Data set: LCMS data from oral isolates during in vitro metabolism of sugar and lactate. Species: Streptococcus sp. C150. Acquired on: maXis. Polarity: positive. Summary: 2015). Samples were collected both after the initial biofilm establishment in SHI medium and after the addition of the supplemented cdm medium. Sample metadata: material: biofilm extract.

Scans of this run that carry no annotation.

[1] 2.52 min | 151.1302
	93.0708:115
	105.0727:58
	106.0030:76
	107.0724:114
	110.0050:55
	110.9736:175
	120.0782:171
	122.0996:125
	124.0159:92
	124.9908:70
	132.0015:190
	134.0945:564
	135.1025:1000
	136.1050:204
	149.0369:112
	149.1025:41
	151.1311:262

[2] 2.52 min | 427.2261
	124.9056:79
	150.0933:67
	182.0568:68
	188.1080:78
	213.1568:80
	228.1521:85
	230.1465:85
	244.1294:70
	255.0517:70
	255.1392:67
	256.8825:75
	279.8727:78
	302.8775:80
	312.1607:85
	320.1047:67
	329.1912:89
	341.1783:88
	345.1453:71
	361.1666:88
	363.2003:1000
	363.7026:255
	364.2049:141
	382.2217:84
	390.1729:66
	397.1819:105
	405.9718:74
	415.7015:66
	418.6526:83

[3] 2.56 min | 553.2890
	129.1005:230
	157.0918:168
	158.0956:159
	183.0733:154
	208.0735:147
	224.1029:141
	226.1245:150
	239.0871:159
	241.0885:164
	265.1263:194
	267.0970:138
	272.1743:150
	285.1520:152
	341.1637:134
	357.0182:145
	372.0843:180
	379.1541:200
	382.7088:145
	400.2141:147
	475.2141:166
	475.2589:145
	475.7411:196
	500.9822:145
	512.2255:136
	545.1929:136
	548.2269:138
	550.2019:196
	553.2881:1000

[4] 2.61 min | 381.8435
	127.0833:199
	172.1026:129
	173.0909:143
	229.1507:324
	237.1064:146
	245.0975:148
	249.1334:143
	259.1299:143
	269.9735:137
	270.1534:129
	276.1165:146
	287.9881:123
	294.7381:129
	301.1310:131
	310.0827:125
	313.2073:164
	315.1250:152
	315.1485:131
	318.1674:131
	324.1254:143
	327.9647:133
	350.9449:123
	353.1256:131
	359.0593:146
	361.1592:217
	363.1717:184
	364.1533:137
	381.8420:1000

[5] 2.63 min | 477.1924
	134.9749:117
	170.0590:115
	173.0908:106
	214.0060:157
	216.1425:133
	235.0710:202
	237.1144:209
	255.1406:142
	273.0363:171
	281.0759:220
	282.0811:193
	313.2023:256
	316.0901:119
	321.0453:137
	338.1510:115
	346.0850:135
	347.9127:108
	366.0963:108
	370.0099:108
	378.1247:317
	379.1230:126
	390.3104:142
	415.4052:133
	428.0255:121
	443.3873:151
	460.2146:121
	475.2400:124
	477.1933:1000

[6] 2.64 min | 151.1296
	91.0550:67
	104.0064:74
	105.0543:87
	107.0691:90
	110.0113:62
	110.9721:161
	111.0113:87
	113.9622:66
	120.0798:76
	121.0856:55
	124.0136:97
	128.0216:73
	129.9882:84
	132.0087:80
	132.0773:58
	134.0958:341
	135.0024:62
	135.1035:1000
	135.8643:38
	136.1072:143
	148.9057:48
	151.1283:277

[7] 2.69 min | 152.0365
	108.0784:39
	110.0050:36
	110.9715:38
	111.0050:37
	112.0063:60
	120.0791:44
	121.0790:70
	123.0845:41
	128.0193:24
	132.0018:56
	134.0078:49
	134.0952:181
	135.1032:1000
	136.1075:139
	137.1548:37
	150.0225:42
	150.1270:642
	152.0403:46

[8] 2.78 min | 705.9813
	110.0718:121
	269.1108:88
	287.1443:98
	335.9710:104
	408.9366:119
	435.9843:98
	450.1221:102
	467.1917:90
	469.9013:90
	490.2381:88
	502.0117:106
	503.2789:148
	548.6417:117
	568.0726:92
	602.0230:107
	603.0272:94
	613.0096:96
	622.0444:144
	640.7018:88
	644.0120:1000
	645.0074:203
	654.0294:96
	657.7808:100
	664.7101:96
	673.7354:121
	700.6862:146
	702.0883:96
	705.9852:157

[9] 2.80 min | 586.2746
	184.9441:98
	187.0696:89
	198.1161:93
	258.9184:93
	285.1601:175
	311.1748:116
	317.9114:89
	338.9358:95
	339.1710:101
	373.1826:90
	373.6826:90
	376.4461:99
	377.7021:99
	418.9987:114
	463.1909:114
	483.2084:96
	483.2390:90
	504.8202:99
	524.8556:120
	539.2053:95
	541.1943:93
	566.2003:130
	566.2711:160
	575.7872:104
	576.2413:92
	576.2844:120
	577.3024:101
	586.2743:1000

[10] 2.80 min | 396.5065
	171.0753:698
	173.0725:512
	187.0667:496
	188.0889:504
	198.9096:481
	201.0768:488
	226.0735:465
	229.9803:465
	230.0679:690
	232.0894:612
	238.0787:558
	243.0515:488
	246.0798:1000
	266.1090:457
	273.1131:675
	292.9775:465
	294.1540:519
	295.1207:597
	303.1234:519
	304.1117:620
	317.1170:992
	321.1416:488
	332.1261:465
	341.9322:705
	370.1017:504
	381.8521:504
	385.1727:558
	390.1885:481

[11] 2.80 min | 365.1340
	125.0330:128
	153.1097:125
	182.0057:116
	187.0504:123
	213.9711:113
	229.1180:149
	235.9554:123
	243.1011:246
	248.9636:132
	250.9333:104
	260.0533:116
	266.1122:147
	279.1938:149
	293.9355:142
	303.7023:194
	307.0759:111
	314.7045:170
	315.0753:137
	319.0230:151
	321.1131:135
	322.0767:104
	322.3196:154
	335.1141:173
	337.2013:104
	342.1531:137
	345.0749:130
	361.2346:135
	365.1317:1000

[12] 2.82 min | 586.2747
	171.0883:106
	175.1234:121
	250.1111:102
	250.1331:129
	255.1502:112
	268.1387:127
	285.1546:101
	311.1623:127
	334.1748:106
	351.0863:119
	378.1780:130
	394.0151:129
	399.2288:127
	409.1780:104
	456.7458:112
	509.5308:112
	512.7524:123
	513.9835:104
	516.9748:110
	520.6965:119
	546.7470:108
	559.2274:102
	564.2887:132
	565.2157:110
	566.2788:115
	575.7952:115
	584.1929:123
	586.2773:1000

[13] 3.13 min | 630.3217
	143.0794:118
	147.0709:111
	172.1129:96
	194.1306:101
	211.1479:125
	212.1497:116
	244.1292:665
	258.1505:130
	291.1410:111
	295.1482:101
	304.1707:109
	337.1784:125
	365.0005:123
	369.1931:219
	371.2054:103
	388.1907:143
	421.0627:132
	456.2501:107
	468.1428:101
	503.2610:132
	512.4507:107
	526.0510:125
	527.5767:147
	566.0915:101
	571.2170:134
	578.9870:101
	586.6456:111
	630.3206:1000

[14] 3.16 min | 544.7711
	120.0913:151
	130.0995:158
	143.0789:154
	147.1092:298
	159.0721:163
	173.0882:151
	177.1029:192
	205.0959:281
	219.0843:180
	244.1636:220
	304.1812:151
	354.9492:161
	367.9838:177
	372.2216:556
	378.0930:208
	379.2549:180
	423.1727:187
	442.7255:1000
	443.2260:350
	443.7240:281
	453.1928:177
	465.7145:317
	467.2253:168
	496.2094:158
	498.8907:187
	508.2380:156
	538.3047:170
	539.2609:194

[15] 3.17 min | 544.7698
	127.0843:93
	131.0799:93
	143.0779:338
	147.1140:145
	171.0766:286
	177.0979:168
	188.1028:105
	189.0974:94
	205.0973:168
	242.1065:157
	288.1232:99
	301.1879:159
	319.1343:94
	372.2202:106
	374.7106:108
	427.5152:108
	442.7260:1000
	442.8972:108
	443.2260:615
	443.7271:112
	444.2385:94
	465.7231:205
	478.4604:120
	495.7263:99
	495.8858:108
	504.1990:97
	532.2819:102
	544.7720:213

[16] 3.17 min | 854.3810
	209.0968:127
	235.1063:102
	236.0869:115
	243.3061:108
	425.2180:108
	473.7055:104
	512.0588:146
	513.1808:117
	517.2103:155
	517.9709:113
	556.0740:146
	569.1547:110
	576.1699:127
	628.9382:104
	644.0074:1000
	645.0078:240
	646.0001:136
	646.0211:130
	682.3899:123
	689.9805:125
	692.9268:113
	725.8635:115
	730.0573:113
	776.8428:110
	834.8881:113
	842.8947:144
	843.8773:134
	844.4009:123

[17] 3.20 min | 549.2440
	189.0925:152
	195.0746:145
	229.1527:1000
	230.1616:158
	240.0970:125
	243.1128:129
	244.0974:256
	257.1251:123
	258.1079:131
	259.1139:129
	303.1547:145
	369.1328:229
	375.1373:125
	379.6504:143
	422.9517:139
	426.1539:129
	428.7184:123
	431.4501:131
	440.4839:168
	444.2261:145
	468.3755:162
	482.1549:127
	487.7077:133
	500.8442:158
	501.1827:137
	523.1976:141
	539.7493:125
	540.2520:168

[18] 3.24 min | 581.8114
	143.1190:307
	155.0773:222
	171.0763:139
	174.8839:165
	183.1481:552
	189.0838:139
	213.1162:149
	265.0453:139
	312.0061:144
	360.2671:153
	369.1875:184
	386.2009:175
	411.7203:149
	412.2366:170
	420.2302:151
	425.1689:172
	425.9284:184
	473.1816:141
	477.4816:153
	496.7550:1000
	497.2604:507
	508.0991:160
	533.2100:163
	546.4670:160
	555.2830:184
	578.7846:255
	579.2820:274
	581.8128:870

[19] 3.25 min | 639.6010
	147.0714:692
	148.8670:571
	187.1131:769
	239.1610:637
	242.1124:703
	245.1349:593
	252.1487:659
	404.9260:604
	443.9367:593
	460.5351:736
	478.9178:604
	516.4548:681
	523.2386:692
	529.0820:659
	548.7211:736
	559.5525:637
	566.7454:1000
	588.0446:593
	589.2517:626
	595.2720:989
	599.7330:681
	606.2279:648
	608.2141:648
	620.9828:780
	630.7764:670
	635.6241:648
	637.7672:802
	639.5972:890

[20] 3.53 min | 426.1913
	136.0848:106
	201.1234:106
	207.0728:122
	250.9305:129
	267.9694:130
	293.0969:145
	313.1708:100
	314.1083:104
	314.2247:118
	331.2346:143
	333.1716:110
	334.8192:114
	337.6621:114
	339.1559:106
	339.6582:116
	349.0533:125
	349.9910:135
	354.0873:120
	354.7280:175
	354.9045:106
	365.1489:114
	366.1384:108
	369.1913:125
	374.8263:135
	396.1158:137
	397.1860:114
	407.0955:110
	426.1926:1000

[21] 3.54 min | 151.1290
	104.0064:61
	108.0807:93
	110.0092:113
	115.0526:85
	120.0812:247
	121.0835:102
	123.0095:112
	130.0064:110
	130.0563:88
	132.0051:101
	134.0966:659
	135.1034:1000
	136.1094:271
	137.0780:69
	137.1013:76
	139.0587:63
	139.0939:79
	151.1311:183

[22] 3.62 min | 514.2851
	120.0804:59
	155.0862:56
	159.0742:146
	160.0819:55
	180.0698:59
	187.0710:70
	189.0865:65
	198.0630:56
	226.1103:56
	229.1545:1000
	230.1576:139
	231.1530:100
	251.1415:56
	252.9773:65
	268.1225:76
	285.1143:66
	286.1352:110
	302.9329:62
	380.1585:55
	382.6655:53
	386.9913:58
	406.9830:66
	421.1812:55
	425.4767:62
	430.2066:59
	462.7586:60
	512.7437:56
	514.2854:125

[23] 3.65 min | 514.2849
	143.1176:77
	159.0733:166
	184.1548:83
	187.0709:79
	212.1440:87
	215.9145:82
	229.1546:1000
	230.1536:223
	233.1270:80
	239.1210:84
	260.0984:79
	286.1389:99
	320.9742:90
	322.1447:100
	328.2180:79
	337.1430:102
	356.1651:96
	378.1318:87
	382.1168:96
	383.1017:100
	406.1123:89
	424.3854:99
	465.9107:90
	485.9029:79
	507.8613:110
	511.1946:90
	511.7708:79
	512.1896:103

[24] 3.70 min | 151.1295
	105.0544:93
	106.0051:115
	106.0624:59
	119.0185:84
	120.0770:136
	122.0578:51
	122.0908:96
	128.0172:59
	132.0797:101
	134.0948:248
	135.1034:1000
	136.1058:438
	136.1359:119
	137.1246:47
	137.1642:68
	148.9787:87
	149.1245:94
	151.1306:380

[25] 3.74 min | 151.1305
	103.0507:37
	105.0279:63
	105.0728:50
	107.0815:43
	109.1031:55
	110.0077:41
	110.9737:45
	112.9511:38
	117.0681:29
	118.0608:37
	120.0817:98
	121.0848:62
	123.0537:58
	124.0138:47
	129.9906:51
	132.0015:99
	132.0522:36
	133.0857:34
	134.0962:227
	135.1037:1000
	136.1060:150
	137.1107:49
	137.1340:45
	148.1079:36
	151.1314:247

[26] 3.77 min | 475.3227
	120.0869:68
	176.8952:68
	179.0511:65
	195.0802:78
	238.1065:115
	267.1152:76
	272.0836:79
	283.0716:82
	288.1165:71
	297.1896:71
	301.0905:78
	301.8774:74
	311.9956:81
	341.2115:85
	347.1004:72
	351.1350:73
	375.4354:68
	378.9876:72
	391.0738:71
	400.0231:63
	404.1455:72
	408.0920:65
	416.9524:70
	419.4799:64
	433.9174:70
	453.0497:77
	454.7005:64
	475.3229:1000

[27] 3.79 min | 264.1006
	91.0524:122
	120.0847:124
	123.0216:105
	124.0071:108
	124.0403:133
	136.0059:108
	137.0454:107
	138.0576:208
	144.0357:114
	151.0433:107
	154.0728:114
	160.0903:94
	160.9892:105
	162.9891:94
	166.9178:112
	169.0563:110
	172.0347:115
	180.0164:96
	196.9638:91
	199.0557:135
	199.1175:108
	245.0508:96
	245.1300:107
	246.1331:98
	247.0800:98
	248.9857:98
	257.0964:94
	264.1006:1000

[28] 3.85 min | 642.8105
	244.1279:1000
	251.1384:253
	272.1525:263
	288.1300:258
	386.7878:281
	415.4339:392
	420.9404:281
	428.7301:277
	480.2122:318
	480.6877:290
	487.1936:258
	499.7625:263
	520.0885:267
	528.7478:332
	533.7524:253
	550.0786:318
	557.1447:263
	578.7622:378
	580.4583:249
	602.2897:249
	613.6053:300
	621.4293:355
	630.4716:346
	637.9835:272
	640.3696:258
	640.9892:304
	641.0245:267
	642.8060:751

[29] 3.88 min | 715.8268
	171.0776:152
	187.0750:135
	198.0882:127
	199.1063:125
	256.1782:133
	260.1229:1000
	261.1213:241
	297.1210:139
	299.1278:177
	364.6890:141
	369.1761:158
	373.1599:202
	389.1870:154
	399.1956:133
	407.1862:143
	414.6919:127
	446.1953:141
	485.0918:125
	509.2751:125
	517.2352:154
	577.2598:256
	588.2956:200
	655.2908:141
	667.0676:131
	671.3099:131
	705.3130:154
	706.8109:143
	715.8369:674

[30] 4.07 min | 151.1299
	104.0045:71
	106.0666:74
	116.9356:68
	120.0813:194
	122.0908:118
	129.0597:91
	130.0768:109
	132.0031:139
	132.0772:81
	134.0971:757
	135.1043:1000
	136.1069:190
	148.1055:57
	151.1301:482

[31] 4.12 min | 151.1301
	93.0524:37
	95.0831:77
	96.0422:84
	108.0807:56
	109.9968:84
	110.0114:83
	110.9743:70
	120.0831:143
	122.0975:44
	123.0096:62
	125.9852:64
	128.0217:53
	132.0042:72
	134.0958:553
	135.1044:1000
	136.1050:127
	137.0315:67
	141.0703:45
	143.0272:31
	145.0982:62
	148.1152:61
	151.1321:308

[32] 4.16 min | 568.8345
	115.0911:54
	129.0988:86
	197.1650:59
	198.1263:77
	226.1180:187
	230.1126:1000
	231.1152:119
	241.2493:56
	243.1293:58
	244.1483:60
	295.1963:57
	299.2484:54
	329.1868:170
	339.2029:143
	364.9400:61
	371.1884:69
	393.1548:54
	399.1806:66
	432.9771:60
	442.3030:55
	450.2417:79
	451.2421:54
	463.3156:62
	468.2432:181
	502.8150:59
	503.3060:60
	528.1762:63
	568.8376:292

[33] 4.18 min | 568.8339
	183.1495:118
	186.1181:137
	188.0918:95
	197.1309:107
	199.1288:103
	226.1185:179
	227.1203:107
	228.1719:100
	230.1126:1000
	231.1178:193
	252.1234:96
	271.1259:98
	331.2275:100
	339.2045:129
	368.8588:100
	426.0107:132
	433.1968:98
	439.3028:95
	441.0147:98
	468.2422:193
	469.2500:156
	484.4608:129
	485.5040:102
	512.0906:96
	525.3395:96
	525.6635:107
	530.9783:110
	568.8328:230

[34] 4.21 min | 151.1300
	107.0773:46
	110.0071:57
	115.0505:62
	117.0702:60
	119.0727:53
	120.0821:132
	121.0839:70
	122.0952:66
	128.0194:70
	132.0023:93
	132.0796:51
	132.9777:57
	134.0951:538
	135.1030:1000
	136.1077:183
	136.1280:60
	138.8944:34
	139.1103:69
	148.1127:63
	151.1281:328

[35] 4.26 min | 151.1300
	84.1091:43
	91.0551:45
	94.0727:35
	97.9868:35
	99.9668:39
	103.0547:33
	106.0686:40
	107.0712:62
	110.9757:64
	111.0156:44
	120.0777:145
	121.0835:44
	128.0239:42
	130.0268:67
	132.0042:60
	134.0938:210
	134.9403:106
	135.1035:1000
	135.8388:25
	136.1034:76
	146.9982:49
	151.1295:302

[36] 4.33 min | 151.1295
	104.0085:39
	110.9726:40
	119.9234:51
	120.0791:72
	121.0879:35
	122.0952:48
	127.0619:57
	128.9827:48
	129.0392:62
	130.0200:35
	132.0033:98
	134.0959:401
	134.1416:58
	135.1037:1000
	136.1051:183
	136.1545:29
	149.1147:36
	151.1319:224

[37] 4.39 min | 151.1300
	101.9826:32
	106.0634:43
	107.0733:37
	110.0113:49
	110.9747:28
	120.0433:43
	120.0790:131
	121.0813:33
	122.0930:27
	124.0713:21
	128.0194:34
	132.0075:33
	133.0627:46
	134.0952:324
	135.1035:1000
	136.1081:75
	146.9982:30
	148.1127:39
	151.1284:187

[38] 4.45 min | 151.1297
	94.0631:56
	103.0385:64
	103.0527:59
	105.0605:59
	106.0653:124
	107.0712:55
	108.0806:54
	109.0864:43
	110.9759:62
	118.0629:60
	118.9642:50
	119.0945:68
	120.0789:104
	122.0929:71
	128.0172:53
	129.8318:26
	132.0022:59
	133.9204:56
	134.0963:336
	135.0051:26
	135.1033:1000
	135.1275:67
	136.0732:40
	136.1022:174
	137.0547:60
	148.1127:71
	149.1256:70
	151.1308:151

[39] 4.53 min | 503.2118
	115.0548:113
	130.0667:199
	156.0842:116
	183.0916:356
	184.0734:588
	211.0844:185
	218.1839:129
	229.0960:1000
	230.0989:299
	239.1549:106
	240.0698:121
	264.9611:120
	271.8538:107
	280.0893:109
	303.0958:151
	325.1592:118
	339.0973:111
	356.1587:143
	357.1658:162
	370.1059:116
	373.2290:118
	410.0563:106
	437.2986:116
	446.4899:111
	447.4240:106
	484.1717:109
	501.0714:162
	503.2090:326

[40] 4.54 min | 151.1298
	93.0697:74
	106.0602:55
	107.0719:66
	110.0343:60
	110.9737:57
	112.9595:66
	118.9707:52
	120.0805:228
	121.0879:46
	122.0930:82
	125.9896:60
	128.0226:81
	129.0189:67
	132.0019:136
	133.9757:27
	134.0959:577
	134.9357:53
	135.1034:1000
	136.1068:207
	136.9312:40
	149.0613:60
	151.1298:149

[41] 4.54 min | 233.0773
	117.9569:120
	118.0651:135
	128.9850:92
	131.0023:108
	140.1074:48
	143.0557:155
	143.9545:96
	146.9066:96
	159.9972:139
	164.0326:106
	165.0052:120
	165.9396:143
	168.0924:110
	178.9099:104
	179.9523:112
	185.0606:84
	189.0510:86
	192.9622:92
	193.1862:102
	196.1435:90
	202.1168:185
	205.9575:68
	206.0374:68
	221.1099:98
	221.9067:70
	227.9989:98
	233.0771:1000

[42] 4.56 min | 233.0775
	108.0640:117
	124.9885:117
	126.9497:79
	128.9872:148
	130.0609:106
	131.0090:139
	132.9089:113
	132.9525:104
	144.9495:88
	145.0286:121
	163.9790:68
	172.9809:93
	176.9824:104
	188.9743:132
	191.9792:124
	196.9218:108
	210.9802:124
	212.0077:108
	214.9125:82
	216.9362:121
	218.0927:102
	220.1372:157
	224.8811:126
	228.9644:108
	230.9623:124
	233.0779:1000

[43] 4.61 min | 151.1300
	91.0559:40
	106.0030:48
	106.0645:54
	107.9627:23
	110.0051:39
	110.9731:70
	116.9927:35
	117.0702:32
	118.9816:41
	120.0805:36
	121.0857:28
	122.0183:32
	128.0217:31
	128.9353:62
	132.0022:105
	133.0030:32
	133.0903:27
	134.0961:204
	135.1034:1000
	136.1077:125
	148.1152:47
	151.1311:119

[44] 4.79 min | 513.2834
	120.0793:210
	148.0595:116
	171.1480:363
	183.1219:124
	199.1460:203
	245.1124:1000
	246.1199:200
	261.1563:116
	340.6826:107
	342.1771:256
	343.2367:108
	345.1678:118
	356.1456:105
	358.2073:97
	391.2354:140
	392.0507:127
	397.2101:138
	406.1925:100
	414.2187:844
	414.7120:192
	415.7385:114
	427.2731:226
	428.2703:111
	439.7495:110
	455.2959:157
	465.2240:110
	472.2939:205
	494.2744:138

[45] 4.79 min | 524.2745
	171.1480:146
	172.1510:158
	181.0942:114
	199.1492:158
	201.1166:103
	250.8958:128
	259.1013:92
	282.1349:123
	303.9941:124
	368.9354:94
	376.6772:115
	388.2180:130
	388.9791:94
	405.0104:96
	425.2062:1000
	425.7116:568
	426.2121:105
	426.2820:131
	440.2546:92
	441.2323:101
	472.1003:96
	478.8310:96
	499.0512:96
	506.0737:92
	511.9963:94
	521.7150:99
	522.5790:114
	524.2774:215

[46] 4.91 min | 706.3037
	217.0914:136
	248.1199:124
	286.1506:170
	332.1555:140
	364.1041:122
	365.9178:120
	415.2881:136
	440.2487:149
	473.3162:152
	484.1851:163
	493.2263:122
	496.5024:143
	499.7450:206
	552.9439:120
	562.7335:181
	579.0547:152
	591.2829:158
	594.2677:124
	600.2892:140
	613.7043:127
	623.0175:136
	626.7645:127
	628.4896:163
	640.1887:120
	642.2599:136
	644.0101:1000
	645.0091:400
	706.3123:201

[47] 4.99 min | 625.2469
	269.9356:31
	274.9380:25
	285.9485:27
	289.9388:23
	290.0007:20
	311.9444:24
	331.9507:21
	333.9495:26
	351.9574:31
	393.9680:44
	413.9751:53
	455.9821:65
	457.9792:27
	475.9889:31
	476.9845:25
	477.9928:46
	478.9884:34
	540.0082:106
	541.0085:43
	558.0136:90
	622.0291:1000
	623.0299:349

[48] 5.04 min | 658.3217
	169.1287:820
	211.1452:795
	217.1248:731
	226.1548:718
	312.1434:692
	325.1847:705
	326.1113:731
	373.2022:680
	383.8501:680
	387.2538:1000
	393.9760:769
	395.9457:692
	434.0793:756
	454.8427:718
	478.9702:692
	480.2909:692
	481.7968:680
	484.5923:692
	486.9039:961
	488.2354:795
	488.9789:744
	499.4468:692
	509.2259:705
	510.0481:756
	537.3035:961
	568.9794:731
	601.2988:731
	621.5089:923

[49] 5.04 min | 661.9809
	140.1499:97
	169.1339:110
	189.0976:99
	201.1278:103
	227.1643:105
	247.0927:122
	296.0312:93
	323.0278:131
	340.1353:99
	428.1289:103
	465.9582:131
	481.8711:90
	487.2114:90
	489.3883:95
	519.5034:153
	520.0797:133
	543.1922:93
	553.4213:93
	563.0560:107
	570.9750:93
	595.5394:120
	608.0818:108
	613.9803:95
	645.6334:120
	659.8175:97
	659.9832:1000
	660.1875:93
	661.9896:168

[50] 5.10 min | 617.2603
	124.0004:593
	139.0189:483
	222.1202:432
	245.1100:517
	261.1105:449
	278.0513:551
	287.9477:517
	291.9499:407
	306.9052:415
	317.9471:381
	324.0731:534
	356.3605:475
	393.9720:500
	410.8951:390
	415.9818:500
	455.9867:517
	474.0090:525
	477.9904:398
	509.2213:475
	512.2269:517
	517.4504:619
	533.3525:534
	540.0084:1000
	543.0529:458
	558.0193:687
	569.2573:644
	590.1749:398
	614.8090:610

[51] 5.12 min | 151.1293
	67.8840:24
	93.0678:45
	105.0584:22
	106.0624:25
	110.9724:33
	114.0281:34
	116.9884:22
	119.0163:28
	120.0812:42
	122.0908:32
	123.0117:22
	132.0051:40
	133.0926:22
	134.0959:255
	135.1038:1000
	136.1065:105
	137.1179:21
	148.0546:31
	148.1142:25
	149.1123:22
	151.1297:158
